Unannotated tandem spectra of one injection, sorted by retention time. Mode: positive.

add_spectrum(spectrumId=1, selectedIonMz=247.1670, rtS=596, moz=[124.086, 247.166, 125.090, 189.105, 173.138, 111.065, 107.066, 161.020, 204.010, 123.094, 124.066, 124.037, 186.112, 206.149, 147.088, 166.103, 175.082, 140.113, 172.101, 163.100, 164.120, 159.088, 220.154, 219.123, 190.124, 220.125, 191.134, 124.964], relInt=[100, 50, 24, 19, 17, 14, 13, 13, 13, 12, 12, 11, 11, 11, 11, 11, 11, 11, 10, 9, 9, 9, 8, 7, 7, 6, 4, 3])

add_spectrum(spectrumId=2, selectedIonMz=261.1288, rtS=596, moz=[261.128, 144.106, 174.099, 188.084, 231.220, 101.059, 218.187, 236.110, 198.924, 138.173, 229.042, 201.130, 149.065, 176.104, 203.127, 227.111, 204.126, 259.213, 203.088], relInt=[100, 15, 14, 13, 13, 13, 12, 12, 12, 12, 10, 10, 10, 9, 7, 6, 6, 5, 2])

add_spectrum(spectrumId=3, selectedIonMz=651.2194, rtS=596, moz=[337.104, 338.112, 649.550, 226.950, 219.173, 628.752, 446.895, 314.290, 200.947, 285.810, 327.218, 629.101, 514.877, 217.085, 378.905, 242.937, 158.970, 184.886, 231.211, 339.105, 339.337, 628.468, 186.892, 322.027, 174.950, 216.161, 219.747, 227.954, 628.099, 648.543, 651.214, 320.865, 456.849, 207.131, 274.881, 306.172], relInt=[100, 25, 11, 9, 8, 8, 8, 8, 7, 7, 7, 7, 7, 6, 6, 6, 6, 6, 6, 6, 6, 6, 6, 6, 5, 5, 5, 5, 5, 5, 5, 5, 5, 5, 5, 5])

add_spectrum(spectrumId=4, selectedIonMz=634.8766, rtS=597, moz=[362.927, 430.915, 158.965, 431.915, 226.952, 511.738, 282.833, 567.975, 498.901, 448.180, 120.983, 190.105, 228.988, 201.143, 224.078, 365.382, 422.337, 198.062, 296.099, 185.167, 312.112, 431.006, 502.943, 227.957, 321.176, 470.830, 432.845, 586.032, 295.172, 308.920, 453.097, 583.109, 606.215, 184.889, 276.869, 280.893], relInt=[100, 97, 86, 82, 79, 70, 69, 65, 59, 55, 50, 50, 50, 50, 49, 47, 46, 45, 45, 44, 44, 43, 41, 41, 40, 39, 38, 37, 36, 36, 36, 35, 35, 34, 34, 34])

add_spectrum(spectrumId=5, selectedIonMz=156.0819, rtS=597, moz=[156.081, 114.094, 109.077, 115.962, 96.941, 144.823], relInt=[100, 27, 27, 26, 24, 18])

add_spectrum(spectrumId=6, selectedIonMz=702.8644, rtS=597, moz=[365.133, 226.949, 566.881, 430.921, 631.847, 158.963, 701.184, 283.274, 242.925, 335.859, 340.936, 458.189, 428.295, 199.127, 337.102, 525.826, 700.532, 239.085, 507.017, 308.889, 422.239, 244.990, 571.572, 610.894, 470.183, 568.800, 579.390, 598.992, 694.656, 338.115, 430.767, 572.980, 663.520, 448.837, 492.823, 310.929], relInt=[100, 35, 32, 27, 24, 24, 23, 23, 21, 20, 20, 20, 19, 18, 18, 17, 16, 16, 16, 15, 15, 15, 15, 15, 14, 14, 14, 14, 14, 13, 13, 13, 13, 13, 13, 12])

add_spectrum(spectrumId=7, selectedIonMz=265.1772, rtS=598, moz=[207.125, 206.140, 165.113, 185.124, 238.917, 172.900, 182.888, 248.097, 148.089, 258.897, 98.131, 138.962, 124.090, 105.037, 243.993, 232.853, 250.146, 182.934, 208.134, 206.183, 234.159, 187.896, 207.174, 234.119, 195.958, 140.076, 89.924, 246.162], relInt=[100, 74, 50, 31, 30, 29, 29, 27, 26, 25, 24, 24, 23, 22, 21, 21, 20, 20, 19, 18, 18, 17, 17, 17, 5, 5, 2, 2])

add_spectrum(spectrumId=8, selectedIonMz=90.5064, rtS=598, moz=[88.005, 88.023, 87.003, 78.999, 89.002, 79.017, 77.995], relInt=[100, 58, 45, 39, 31, 28, 12])

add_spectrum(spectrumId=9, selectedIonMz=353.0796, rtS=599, moz=[325.893, 286.907, 305.721, 351.358, 335.914, 269.215, 304.353, 269.862, 234.013, 334.200, 163.078, 310.888, 240.092, 289.949, 336.771, 353.085, 190.094, 312.175, 332.907, 253.886, 210.109, 278.938, 140.003, 244.108, 204.957, 234.990, 240.829, 267.886, 336.308, 331.900, 351.336, 230.145, 230.877, 232.889, 221.857, 208.111], relInt=[100, 92, 87, 87, 86, 84, 84, 83, 81, 81, 79, 78, 75, 75, 75, 75, 73, 70, 70, 68, 67, 67, 65, 65, 62, 62, 62, 62, 62, 60, 60, 59, 59, 57, 52, 51])

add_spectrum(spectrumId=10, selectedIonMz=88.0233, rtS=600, moz=[77.999, 86.006, 79.021, 78.998, 76.931, 74.936, 84.001, 76.999, 78.907], relInt=[100, 98, 75, 64, 47, 39, 39, 36, 26])

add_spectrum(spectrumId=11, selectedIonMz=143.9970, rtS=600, moz=[125.986, 84.960, 143.999, 117.980, 116.973, 117.961, 115.964, 102.973, 121.966, 103.959, 131.964, 126.966, 111.981, 84.982, 98.971, 88.026, 97.997, 132.020, 104.033, 122.028, 125.031, 112.025, 140.012, 124.973, 127.975, 112.953, 141.047, 85.055, 139.988, 74.937, 88.952, 120.972, 106.044, 114.957], relInt=[100, 85, 68, 45, 31, 28, 26, 19, 17, 15, 14, 14, 12, 12, 12, 11, 11, 10, 10, 10, 10, 9, 9, 9, 9, 9, 9, 8, 8, 8, 8, 7, 7, 7])

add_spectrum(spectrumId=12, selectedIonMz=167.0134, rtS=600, moz=[125.987, 84.960, 143.997, 162.010, 124.087, 126.988, 153.002, 102.969, 110.010, 159.972, 114.967, 164.044, 121.984, 95.047, 125.938, 114.941, 149.102, 134.986, 116.934, 142.968, 151.956, 86.956, 152.962, 153.996, 144.999, 149.989, 126.087, 85.964, 145.907, 97.080, 146.102, 149.933, 88.028, 136.973, 116.951], relInt=[100, 84, 72, 17, 15, 7, 5, 5, 5, 4, 4, 4, 4, 4, 4, 4, 4, 3, 3, 3, 3, 3, 3, 3, 3, 3, 3, 3, 3, 3, 3, 3, 3, 3, 3])

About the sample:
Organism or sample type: Homo sapiens
Mass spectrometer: maXis (Bruker Daltonics maXis series)
Preparation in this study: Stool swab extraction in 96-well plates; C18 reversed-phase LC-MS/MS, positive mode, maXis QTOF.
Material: human stool
Study: High/Low Biomass Swab/Extraction Study - C18-LC-MS/MS - Positive polarity
